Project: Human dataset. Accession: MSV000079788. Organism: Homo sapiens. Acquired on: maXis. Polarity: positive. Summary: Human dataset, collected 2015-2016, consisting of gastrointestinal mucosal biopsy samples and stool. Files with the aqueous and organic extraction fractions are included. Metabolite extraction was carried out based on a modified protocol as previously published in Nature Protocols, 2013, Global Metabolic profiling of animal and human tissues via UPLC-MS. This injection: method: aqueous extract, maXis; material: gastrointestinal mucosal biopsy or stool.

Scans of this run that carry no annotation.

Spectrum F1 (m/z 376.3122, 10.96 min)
151.0072:13 165.0148:14 167.0046:13 170.9942:14 187.0029:14 199.0197:13 200.0052:16 201.0163:15 217.0343:18 222.0352:16 289.1050:20 334.1642:14 335.1621:18 376.3126:100

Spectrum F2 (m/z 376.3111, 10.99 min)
94.9742:13 141.9532:14 159.0103:13 174.9989:13 184.0103:15 191.0012:23 199.0295:17 203.0246:14 229.0644:14 302.8671:14 333.1418:14 335.1602:19 336.1642:22 376.3117:100

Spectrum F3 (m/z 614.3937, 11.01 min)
129.9678:12 210.0297:13 238.0623:19 275.0708:21 277.0897:29 278.0919:30 291.1014:37 295.0969:21 330.1263:13 332.1459:23 334.1571:100 335.1582:56 336.1674:14 337.1605:21

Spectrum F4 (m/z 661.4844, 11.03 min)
143.1208:2 155.9869:2 185.9301:2 195.2460:2 227.0715:2 291.9814:2 355.2103:2 472.8439:2 497.9132:2 561.0039:2 622.2760:2 655.4938:2 658.1326:2 661.4839:100

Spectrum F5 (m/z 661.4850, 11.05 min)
116.0775:2 129.0982:3 130.0683:2 166.9861:2 177.1091:2 244.0683:2 275.2917:2 309.1154:2 334.1541:2 351.2467:2 455.0806:2 494.1018:2 562.7192:2 661.4846:100

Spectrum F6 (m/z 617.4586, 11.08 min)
125.9941:8 233.0927:8 269.9412:9 331.9502:8 351.9561:12 353.9542:8 393.9699:9 413.9745:10 415.9690:19 455.9891:12 477.9877:11 540.0059:34 558.0114:9 617.4575:100

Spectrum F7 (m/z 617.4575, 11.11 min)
274.9354:2 289.9418:2 290.9263:3 333.9453:2 393.9732:3 413.9769:4 415.9699:3 455.9801:8 475.9920:3 477.9886:6 478.0448:2 540.0054:13 558.0157:6 617.4573:100

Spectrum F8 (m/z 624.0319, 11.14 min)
289.9415:2 393.9693:3 413.9759:2 455.9839:3 475.9909:3 477.9884:6 540.0037:12 558.0153:4 622.0284:100 624.0315:3

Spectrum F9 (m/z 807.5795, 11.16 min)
117.0906:4 144.0641:4 180.0870:4 183.0279:3 184.0741:7 211.1473:3 341.3117:4 383.1591:3 412.2305:3 427.7586:4 497.2553:3 625.4838:4 730.3271:3 807.5750:100

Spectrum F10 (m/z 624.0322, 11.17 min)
331.9532:3 393.9705:3 413.9760:3 455.9863:4 475.9931:4 477.9898:6 540.0059:14 558.0159:5 622.0296:100 624.0324:2

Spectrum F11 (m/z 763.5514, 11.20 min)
163.8696:5 164.9400:5 184.0729:61 185.0767:10 203.1400:4 213.2184:4 425.2379:4 431.7184:4 501.1654:4 515.8178:4 577.5188:6 603.3419:4 760.5738:7 763.5536:100

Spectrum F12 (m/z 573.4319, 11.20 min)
115.0774:4 149.0961:5 165.0932:3 213.2291:5 214.9713:5 233.1685:4 265.0331:5 277.1020:3 331.2223:4 451.7410:5 467.2502:5 539.1588:4 542.0797:3 573.4321:100

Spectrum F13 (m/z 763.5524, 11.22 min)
103.1045:3 159.0881:3 184.0736:32 184.1104:4 185.0767:5 232.1167:3 268.9697:3 272.9353:3 353.2089:3 496.1738:4 577.5163:4 591.9031:3 662.3110:4 763.5499:100

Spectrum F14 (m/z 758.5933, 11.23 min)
117.0871:9 177.1122:7 184.0726:100 213.2143:8 229.1039:6 257.2471:15 265.2046:6 301.2733:8 323.2096:7 399.2698:6 468.9920:7 594.2267:6 622.0480:6 758.5858:6

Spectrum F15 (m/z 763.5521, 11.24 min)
86.0946:2 97.0971:2 133.0848:3 161.1330:2 184.0734:34 185.0751:8 239.9452:3 486.7900:2 577.5164:3 581.3885:2 608.8425:2 760.5681:2 761.6896:2 763.5530:100

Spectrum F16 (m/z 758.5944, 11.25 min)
117.0905:6 124.9982:9 131.1018:8 133.0848:11 169.1094:6 169.1964:14 177.1122:12 184.0722:100 185.0738:8 213.2234:10 257.2454:19 301.2783:8 306.1361:7 493.2451:7

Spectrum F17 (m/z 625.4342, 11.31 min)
331.9522:4 351.9600:4 393.9696:5 415.9698:2 455.9849:3 457.9806:2 475.9920:5 477.9865:8 478.9904:2 540.0049:17 541.0052:6 558.0139:6 622.0284:100 623.0302:49

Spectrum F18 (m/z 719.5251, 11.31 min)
110.0708:2 172.9906:3 184.0733:13 245.2278:2 270.9814:3 360.1877:2 360.2367:3 360.9161:2 374.2195:3 445.0913:3 615.4814:3 680.3076:3 717.5547:3 719.5250:100

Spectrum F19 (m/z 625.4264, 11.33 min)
289.9384:2 310.1528:3 331.9478:2 393.9650:5 413.9718:4 415.9685:3 455.9809:3 475.9855:3 477.9826:7 539.9978:18 540.9994:6 558.0063:4 622.0208:100 623.0222:38

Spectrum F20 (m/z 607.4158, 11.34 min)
113.9736:23 127.9890:34 129.9699:28 141.9688:25 169.9990:41 184.0141:42 188.0083:52 198.0279:30 308.1387:26 310.1535:100 311.1591:25 312.1668:26 329.1731:44 351.2216:90

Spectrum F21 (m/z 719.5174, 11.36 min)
98.9813:2 130.1006:2 184.0704:8 185.0155:2 196.0859:2 200.1314:2 212.7971:2 215.1027:2 245.0973:2 250.9574:2 312.1535:2 327.2292:2 680.2786:2 719.5179:100

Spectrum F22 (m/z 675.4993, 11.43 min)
129.9753:2 136.0598:1 143.9519:1 184.0728:2 192.9611:2 213.2175:1 225.1198:1 306.8598:1 340.2950:1 490.2254:1 579.3865:2 672.4781:1 673.9030:1 675.4998:100

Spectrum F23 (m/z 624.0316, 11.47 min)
331.9525:3 393.9696:3 413.9767:2 415.9707:3 455.9861:4 475.9909:3 477.9876:8 540.0048:16 541.0082:2 558.0143:5 622.0286:100 624.0342:3

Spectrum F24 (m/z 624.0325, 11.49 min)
331.9547:2 393.9687:4 413.9763:2 415.9699:2 455.9861:3 475.9916:4 477.9883:6 540.0042:14 558.0148:4 622.0288:100 624.0326:2

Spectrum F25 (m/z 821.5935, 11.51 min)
136.0593:4 157.0986:5 166.0677:5 167.0374:6 184.0715:7 200.1507:5 264.2601:4 265.9204:4 301.2206:4 331.1498:4 540.3176:4 633.5706:4 634.5745:4 821.5934:100

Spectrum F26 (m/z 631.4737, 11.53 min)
109.1052:5 111.0804:4 158.9652:4 184.0753:4 185.1367:4 195.1236:4 296.1980:4 324.9467:5 336.1720:5 351.2428:6 365.0061:5 370.1891:4 628.7985:4 631.4742:100

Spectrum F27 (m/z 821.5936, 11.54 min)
127.0482:4 169.0188:3 264.0114:4 280.1444:3 295.1282:4 337.2729:3 392.9557:3 405.1577:3 428.1942:3 590.0619:3 661.5025:3 693.4276:3 767.7687:3 821.5934:100

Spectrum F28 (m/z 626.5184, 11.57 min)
169.1930:9 213.2229:11 257.2501:8 331.9456:7 393.9732:8 394.9666:8 415.9732:8 477.9986:6 478.9865:6 541.0009:16 542.0072:6 559.0185:11 623.0305:100 624.0311:62

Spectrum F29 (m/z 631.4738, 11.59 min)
120.0188:1 139.9966:1 206.0799:1 224.7769:1 238.0654:2 306.0768:1 306.3029:1 327.2290:2 336.1728:2 355.1878:2 465.0913:1 490.3530:1 615.7922:2 631.4753:100

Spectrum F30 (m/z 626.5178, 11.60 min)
169.1968:22 204.9771:10 213.2217:13 301.2735:19 477.9891:15 478.9935:12 540.0084:13 541.0068:32 542.0126:11 559.0219:9 622.0279:17 623.0308:100 624.0321:78 624.3668:8

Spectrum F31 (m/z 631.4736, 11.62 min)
163.9815:1 198.0333:1 216.9284:1 234.0648:1 253.1381:1 301.1310:2 327.2307:1 341.1794:1 356.1176:1 372.2267:2 416.1057:1 452.1171:1 629.2225:1 631.4743:100

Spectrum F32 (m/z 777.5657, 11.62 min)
96.8954:2 122.0351:2 129.0998:3 184.0724:5 185.0747:2 194.9960:2 244.0745:3 339.2915:3 414.3154:2 510.9671:2 631.0538:2 697.2437:2 737.6075:3 777.5681:100

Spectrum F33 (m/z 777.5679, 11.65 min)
132.1051:2 136.0802:3 180.2070:2 183.1353:2 184.0730:9 185.0747:2 186.0276:2 215.1404:2 364.6797:2 504.0753:2 576.8201:2 612.4280:2 710.3477:2 777.5667:100

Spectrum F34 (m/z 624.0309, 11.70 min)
331.9536:2 393.9696:3 455.9845:3 475.9912:3 477.9873:6 540.0056:14 541.0078:2 558.0133:5 622.0289:100

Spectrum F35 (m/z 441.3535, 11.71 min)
118.9671:6 129.9730:5 141.9552:5 147.9816:6 176.9939:5 181.0565:6 183.0788:6 188.0148:6 227.0715:6 288.2335:5 327.2237:5 334.0827:6 439.2928:6 441.3537:100

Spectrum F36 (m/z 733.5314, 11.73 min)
124.9970:5 136.0553:3 166.0836:3 184.0702:46 184.8901:4 185.0742:5 186.0687:3 220.9256:3 251.1968:3 338.2478:3 478.8695:3 481.5571:3 729.3456:4 733.5331:100

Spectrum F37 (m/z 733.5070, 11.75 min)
136.0717:2 149.0722:2 184.0645:22 185.0679:3 307.2915:2 340.2794:1 381.2294:2 426.0385:2 447.7115:1 454.1653:2 473.3107:1 481.2444:2 557.2932:1 733.5068:100

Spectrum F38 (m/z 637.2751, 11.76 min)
147.1081:10 239.0337:8 295.0951:5 337.0080:33 338.0108:9 393.0672:54 394.0742:5 469.0946:9 525.1553:51 526.1569:13 581.2151:100 582.2183:43 583.2164:14 637.2734:37

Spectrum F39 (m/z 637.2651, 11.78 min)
147.1065:8 239.0300:7 295.0917:3 337.0020:37 338.0040:5 393.0609:36 394.0650:7 469.0871:7 525.1465:43 526.1500:10 581.2052:100 582.2096:27 583.2120:8 637.2647:28

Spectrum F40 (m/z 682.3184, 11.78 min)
239.0343:15 311.2701:23 327.1520:17 336.9975:21 393.0600:41 469.0857:18 525.1420:17 581.2035:78 582.2060:100 583.2147:22 637.2639:54 638.2700:35 639.2667:30 640.2809:25

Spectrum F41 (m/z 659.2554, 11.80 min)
155.9849:5 168.0076:5 224.1266:5 236.1481:6 301.1234:6 303.1941:5 310.1511:7 315.2101:6 381.0940:5 506.8592:5 522.9519:5 527.2243:5 578.0696:5 659.2556:100

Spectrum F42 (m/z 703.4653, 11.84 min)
109.0966:8 145.8962:10 170.9790:7 184.0650:39 247.0859:8 311.2758:15 339.2711:23 447.1335:7 456.7850:8 553.6841:8 606.3137:9 659.2517:15 660.2696:7 703.4660:100

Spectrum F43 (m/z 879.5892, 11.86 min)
197.0841:3 231.1090:3 283.0048:3 305.9564:3 335.1305:3 434.8441:3 520.2286:3 523.3842:3 573.8576:3 599.7172:3 612.0117:3 619.2719:3 692.8469:3 879.5897:100

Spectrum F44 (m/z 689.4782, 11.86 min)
79.0899:2 125.0887:2 184.0600:2 192.1167:2 226.1081:2 285.7971:2 336.1465:2 341.1577:3 375.2042:2 447.8473:3 486.6633:2 545.1700:2 675.3013:3 689.4805:100

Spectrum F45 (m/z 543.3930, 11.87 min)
144.0708:4 158.9557:3 196.1671:3 224.9469:3 250.9536:3 302.1231:3 302.9183:3 326.1670:3 339.2073:3 341.2899:3 363.0301:3 439.9907:3 499.2807:3 543.3923:100

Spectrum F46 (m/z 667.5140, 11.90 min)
169.0762:6 169.1912:10 208.0449:6 213.2167:9 289.9423:6 301.2746:8 391.9565:7 414.9838:6 475.9869:10 477.9690:12 539.9877:13 540.9913:7 622.0095:100 623.0106:27

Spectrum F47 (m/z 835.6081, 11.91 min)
113.1389:4 130.1545:5 132.1052:4 136.0618:5 184.0715:15 301.1347:5 495.2073:4 504.3838:4 506.8823:4 577.0355:4 706.3223:4 774.3323:4 820.4898:3 835.6077:100

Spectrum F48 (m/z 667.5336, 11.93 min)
113.1283:9 133.1055:5 146.0896:5 213.2174:5 301.2775:14 359.3087:7 413.9840:6 455.9887:10 497.2796:7 539.9930:9 618.4541:6 622.0301:100 622.1321:5 623.0277:27

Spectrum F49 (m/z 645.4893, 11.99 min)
184.0152:5 186.0034:5 188.0092:6 271.3352:5 282.2881:5 295.1660:5 310.1208:5 359.2380:4 394.4627:4 438.7892:5 440.8861:4 496.9959:5 625.4540:5 645.4883:100

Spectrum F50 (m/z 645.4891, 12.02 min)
149.0621:3 187.8758:3 229.8266:3 261.9260:3 308.1610:5 310.1585:3 347.9278:3 366.1389:4 369.2947:3 373.2284:3 543.2003:3 555.1250:3 573.3785:4 645.4916:100

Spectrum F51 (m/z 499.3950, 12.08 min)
150.0929:5 171.0380:6 194.9488:5 226.9099:5 252.0860:5 313.8106:5 323.8943:5 333.2110:5 356.8157:5 404.2102:5 441.2157:6 455.8824:5 497.2819:11 499.3952:100

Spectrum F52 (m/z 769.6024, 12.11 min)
133.0887:15 164.8456:12 177.1102:16 184.0717:100 185.0827:13 209.1159:12 219.1239:13 257.2461:14 261.0324:12 285.3185:14 454.2414:12 482.4360:13 532.1569:12 613.8013:13

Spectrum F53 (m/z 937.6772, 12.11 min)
129.0704:9 146.9847:6 157.1261:6 158.9678:5 179.0694:5 205.1053:7 235.1152:6 252.8851:6 265.8817:5 380.1107:6 478.3581:8 502.0870:6 660.8997:7 937.6789:100

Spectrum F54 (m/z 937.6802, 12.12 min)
141.1019:6 211.1358:6 307.9752:6 366.1393:6 379.0574:6 507.4865:7 507.8313:7 625.2650:6 632.5928:6 684.8286:6 695.8170:6 843.7921:6 855.7286:6 937.6788:100

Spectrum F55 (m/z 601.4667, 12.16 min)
91.0564:6 181.0076:6 184.0826:6 226.0685:6 281.1764:7 357.0784:7 361.2826:6 404.2182:7 406.1348:6 418.2577:8 461.2502:6 545.4550:6 558.0219:6 601.4698:100

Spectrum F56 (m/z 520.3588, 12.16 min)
165.0271:31 229.0401:35 245.1464:32 251.0488:38 282.9624:32 288.9692:42 308.1153:38 363.0605:33 363.1742:100 364.1728:35 419.2338:42 420.1094:38 438.1307:46 439.1408:33

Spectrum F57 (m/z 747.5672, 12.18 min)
74.9901:2 121.1032:2 184.0752:37 185.0769:5 272.1615:2 288.9131:2 320.8617:2 406.3343:2 441.1553:2 488.2413:2 519.2847:2 558.0265:2 745.8307:2 747.5687:100

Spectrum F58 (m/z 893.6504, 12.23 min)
101.0759:3 110.0713:3 117.0969:4 201.1164:3 267.0073:3 302.2852:3 302.3186:3 374.3310:3 385.2666:3 495.7199:3 519.1772:3 552.5564:3 610.6384:3 893.6503:100

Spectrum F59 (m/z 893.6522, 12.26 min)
126.0553:3 141.1041:3 175.0963:2 257.2433:3 316.9804:3 417.9849:3 534.8469:3 580.3244:3 581.3256:3 628.8332:3 756.6119:3 785.2271:3 891.7374:3 893.6506:100

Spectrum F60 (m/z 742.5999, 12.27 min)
131.0676:9 135.0987:8 136.0662:8 169.1964:43 183.1083:8 184.0717:100 197.2281:11 213.2223:11 285.2880:8 299.0097:9 301.2718:16 302.2782:9 428.7042:9 561.8420:8

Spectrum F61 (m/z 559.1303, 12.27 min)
184.8887:9 225.0579:19 231.0576:8 286.0036:9 286.0271:11 299.0647:11 300.0728:15 301.0592:12 319.1926:9 356.0663:9 357.0645:9 479.7412:10 557.4329:100 559.1246:33

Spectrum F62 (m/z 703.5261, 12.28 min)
98.9876:4 142.0025:4 169.9996:5 184.0134:5 184.0706:100 185.0759:6 188.0049:5 201.9811:4 296.1338:5 313.2701:4 338.1895:12 340.1993:4 622.4589:5 703.5250:99

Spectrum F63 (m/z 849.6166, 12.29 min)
155.0658:4 184.0749:14 252.9808:5 258.2563:5 352.2745:5 398.2263:6 475.1420:5 519.2516:6 583.1818:5 601.9603:5 642.8017:5 777.3754:6 800.6241:7 849.6154:100

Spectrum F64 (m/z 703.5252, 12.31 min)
115.9545:2 159.9855:2 184.0703:43 184.1088:2 185.0747:4 186.0742:2 192.0631:2 247.2127:2 338.1847:4 339.2821:3 340.2929:2 357.1994:3 413.1797:2 703.5249:100

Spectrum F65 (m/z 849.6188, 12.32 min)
124.9964:3 178.1142:3 184.0703:3 257.1013:3 258.2539:3 329.3049:3 380.2120:3 432.2021:3 481.7771:4 483.1961:4 661.5955:3 762.9286:3 846.9343:3 849.6161:100

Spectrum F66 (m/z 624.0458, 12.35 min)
393.9779:4 413.9847:2 415.9807:2 455.9960:3 476.0024:3 477.9973:5 540.0151:13 558.0274:5 622.0413:100 624.0474:3

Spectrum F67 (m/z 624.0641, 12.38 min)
393.9917:4 413.9977:2 415.9943:2 456.0099:2 476.0166:3 478.0139:5 540.0337:14 558.0466:4 622.0621:100 624.0659:3

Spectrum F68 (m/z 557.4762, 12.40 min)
172.9970:6 184.1429:6 185.0179:6 220.9032:7 242.0284:6 264.1602:6 277.9933:7 321.2653:8 374.2627:6 419.3379:6 465.5245:6 554.4495:6 554.9297:6 557.4769:100

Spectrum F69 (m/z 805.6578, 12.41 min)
139.1193:5 146.9859:4 177.1224:4 184.0855:18 267.0369:4 288.1602:5 363.3791:4 367.9824:4 448.3963:5 574.1969:4 605.5758:4 663.4343:4 727.4319:4 805.6584:100

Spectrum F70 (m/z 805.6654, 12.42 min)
125.0077:4 170.2133:4 184.0863:19 186.0914:4 284.0191:5 296.1812:4 300.1457:4 337.3043:5 357.3747:4 505.0364:4 625.2761:4 668.3743:4 801.9404:5 805.6658:100

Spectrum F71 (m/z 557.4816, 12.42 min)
122.1021:4 205.0764:5 216.8056:5 278.9377:4 290.1975:4 298.0075:4 310.6854:5 326.0349:4 343.2301:4 429.3160:4 455.3934:4 548.6324:4 553.5649:5 557.4825:100

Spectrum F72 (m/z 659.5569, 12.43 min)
159.0008:6 184.0859:6 249.9272:7 257.0002:6 369.3748:6 373.2550:6 377.9164:7 390.7489:6 410.8807:6 412.3044:6 434.2603:6 453.3009:6 626.0617:7 659.5568:100

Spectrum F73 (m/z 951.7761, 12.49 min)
127.1579:4 146.9927:5 168.0839:4 175.1512:4 306.0097:4 327.1684:5 521.5900:3 560.2008:4 598.6869:4 611.8176:3 622.0875:3 839.7591:4 881.1979:4 951.7770:100

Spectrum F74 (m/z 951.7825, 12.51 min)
135.1072:7 139.1622:4 169.2121:5 174.1386:4 213.2384:4 215.0736:4 299.3378:5 404.9727:4 458.9447:5 467.3595:5 475.2612:5 719.0625:5 883.3784:6 951.7834:100

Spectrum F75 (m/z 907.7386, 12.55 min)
93.0787:5 107.0904:4 109.1118:5 127.1613:4 135.1141:5 276.9946:5 293.2318:5 306.0035:11 319.9392:4 469.4077:4 677.5355:4 797.9010:4 822.9297:5 907.7376:100

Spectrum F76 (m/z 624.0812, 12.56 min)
331.9789:3 394.0012:5 456.0230:2 476.0299:3 478.0239:5 540.0483:13 558.0595:5 622.0776:100 624.0834:4

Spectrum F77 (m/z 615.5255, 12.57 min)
152.0642:9 161.0976:9 193.0785:9 214.0507:11 231.9469:10 247.2237:8 382.9127:8 449.6663:9 471.7798:10 476.8967:10 523.1346:9 533.2584:12 613.5293:9 615.5305:100

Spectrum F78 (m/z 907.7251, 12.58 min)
158.9778:3 175.1311:3 184.0843:3 190.9133:3 258.9814:3 275.9889:3 305.0017:3 305.9973:9 419.7202:3 473.0381:3 526.2502:3 649.5499:3 830.9485:3 907.7249:100

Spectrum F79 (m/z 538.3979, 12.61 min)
103.0991:12 144.0825:10 213.9651:10 214.9519:10 241.9196:10 312.1639:10 357.0309:10 382.0588:10 395.0927:10 398.7440:10 398.7916:10 399.1887:11 491.3091:11 538.3968:100

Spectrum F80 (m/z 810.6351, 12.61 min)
146.9897:10 183.0253:5 184.0814:100 185.0847:11 208.0083:14 208.0401:4 247.2604:5 341.3203:5 466.2064:5 605.5754:6 627.5587:9 629.5695:8 752.5544:5 810.6293:7

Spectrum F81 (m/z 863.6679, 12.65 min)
105.0689:5 263.2420:5 296.9469:5 520.5283:5 593.6594:5 605.5590:7 606.5670:7 666.5056:13 723.3883:5 725.3946:5 725.5706:9 726.5838:8 826.1733:5 863.6682:100

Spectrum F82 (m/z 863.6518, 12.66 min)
184.0791:6 184.9174:4 235.1395:5 304.9655:4 348.3328:4 495.7487:4 541.8970:4 562.2832:4 657.2849:4 666.4890:5 666.5018:6 679.6245:4 725.5688:6 863.6517:100

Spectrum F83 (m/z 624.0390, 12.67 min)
331.9568:3 393.9738:4 413.9818:2 415.9780:3 455.9890:4 475.9995:3 477.9940:6 540.0117:14 541.0143:3 558.0228:5 622.0366:100 624.0392:3

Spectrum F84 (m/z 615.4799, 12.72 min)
146.0895:6 150.1050:5 151.1458:6 182.8987:6 190.9040:6 232.9348:6 299.0624:7 341.1976:5 351.0044:7 357.1573:6 519.9866:6 573.0594:7 582.3903:6 615.4801:100

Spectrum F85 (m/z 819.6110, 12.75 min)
171.0978:7 184.0718:64 284.8116:10 339.2929:9 352.2793:10 370.3460:9 516.5358:7 578.0524:7 630.5594:8 631.5577:9 632.5615:9 633.5821:20 686.3428:9 819.6166:100

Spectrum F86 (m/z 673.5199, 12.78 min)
149.9638:9 184.0754:16 184.8934:9 239.2417:11 252.8788:10 264.2708:9 310.1557:9 313.3037:11 378.1677:10 390.8899:10 537.3233:11 574.6262:10 589.9268:9 673.5214:100

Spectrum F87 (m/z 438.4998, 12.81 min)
125.9906:8 130.9993:9 145.9430:9 149.0222:31 166.0574:9 173.0059:10 176.9844:9 199.0275:9 214.2491:12 236.0334:9 242.2868:9 266.2803:12 405.7861:10 438.5032:100

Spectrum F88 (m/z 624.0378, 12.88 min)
331.9569:3 393.9752:4 455.9902:3 475.9996:3 477.9948:7 540.0111:13 541.0121:2 558.0234:3 622.0361:100 624.0383:3

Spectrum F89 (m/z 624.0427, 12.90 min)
331.9596:2 393.9749:4 415.9773:3 455.9937:3 476.0020:4 477.9977:5 540.0145:14 541.0172:2 558.0251:5 622.0394:100 624.0456:3

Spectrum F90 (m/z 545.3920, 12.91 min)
158.9667:14 184.0726:29 203.0528:10 212.0377:10 226.0492:11 237.9593:13 240.0951:11 271.1564:11 312.1631:10 373.2347:11 381.7660:10 543.1678:12 543.4249:15 545.3915:100

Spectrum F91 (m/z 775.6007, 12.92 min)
116.9635:13 149.1302:14 182.0211:15 184.0754:100 198.0450:14 265.2561:21 284.8098:13 317.7651:13 340.2959:19 385.2773:16 492.7369:14 496.3042:13 703.9216:18 775.6044:97
